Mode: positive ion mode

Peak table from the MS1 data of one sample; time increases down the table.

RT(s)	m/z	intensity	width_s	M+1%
882	367.623	1.5e1	4	-
882	184.981	6.6e1	12	-
882	654.319	3.4e1	3	-
882	468.444	2.4e1	4	-
883	604.573	2.7e1	5	-
883	636.625	2.0e1	6	-
883	487.356	1.4e1	3	-
883	534.486	3.5e1	3	-
883	632.595	3.1e1	17	-
883	524.502	2.9e1	9	-
883	646.608	2.0e1	5	-
884	449.253	4.1e1	8	-
884	566.557	3.3e1	4	-
884	304.962	1.7e1	4	-
884	138.968	1.4e1	6	-
884	541.189	7.3e1	11	-
884	243.878	5.4e1	18	-
884	606.580	3.0e1	14	-
884	731.419	2.6e1	9	-
884	642.576	2.3e1	3	-
884	588.528	2.2e1	6	-
884	607.168	1.9e1	4	-
884	535.498	1.5e1	5	-
884	676.642	1.4e1	4	-
885	546.484	2.6e1	6	-
885	565.527	1.9e1	5	-
885	660.625	1.9e1	4	-
885	687.105	1.4e1	4	-
885	466.262	5.2e1	8	-
885	140.992	4.2e1	13	-
885	510.492	3.2e1	6	-
885	550.514	3.1e1	9	-
885	548.517	3.0e1	6	-
886	506.252	6.1e1	5	-
886	448.244	4.8e1	9	-
886	480.443	3.3e1	6	-
886	481.446	1.8e1	5	-
886	111.517	5.1e1	29	-
886	566.551	4.1e1	4	-
886	113.011	3.6e1	6	-
886	532.478	3.3e1	8	-
886	622.623	2.7e1	4	-
886	582.590	2.4e1	4	-
886	526.529	1.9e1	4	-
886	563.524	1.4e1	4	-
887	568.567	2.7e1	8	-
887	616.560	2.2e1	4	-
887	271.088	1.9e1	6	-
887	507.475	1.6e1	5	-
887	543.186	3.1e1	5	-
887	578.550	3.1e1	3	-
887	618.582	3.1e1	5	-
887	466.435	2.3e1	5	-
887	483.460	1.6e1	3	-
888	506.455	4.2e1	5	-
888	550.530	3.7e1	3	-
888	620.596	3.6e1	20	-
888	492.449	3.5e1	10	-
888	485.287	3.2e1	8	-
888	186.975	3.1e1	8	-
888	470.473	1.9e1	3	-
888	493.439	1.9e1	5	-
888	143.069	1.7e1	5	-
888	558.474	1.7e1	5	-
888	528.526	1.5e1	3	-
888	521.490	1.4e1	3	-
888	442.436	1.4e1	5	-
889	223.985	3.9e1	6	-
889	564.530	3.8e1	10	-
889	731.426	2.6e1	5	-
889	539.526	2.0e1	6	-
889	536.164	1.4e1	3	-
889	541.185	6.5e1	7	-
889	536.509	3.3e1	3	-
889	495.471	2.2e1	5	-
889	614.558	2.0e1	5	-
889	597.599	1.7e1	6	-
889	452.415	1.5e1	6	-
890	141.983	3.8e1	5	-
890	543.193	3.1e1	11	-
890	646.619	2.8e1	8	-
890	607.593	1.7e1	4	-
890	704.693	1.5e1	3	-
890	688.657	1.4e1	3	-
890	626.564	1.7e1	4	-
890	110.014	1.5e1	7	-
891	311.251	4.9e1	9	-
891	560.510	3.4e1	10	59
891	605.558	2.0e1	5	-
891	676.643	1.9e1	3	-
891	502.411	1.8e1	3	-
891	609.172	1.5e1	9	-
891	520.480	5.1e1	12	-
891	588.542	3.7e1	6	-
891	562.516	3.7e1	8	-
891	518.468	3.3e1	5	-
891	610.603	3.1e1	5	-
891	602.562	2.8e1	4	-
891	638.624	1.8e1	6	-
891	523.491	1.7e1	3	-
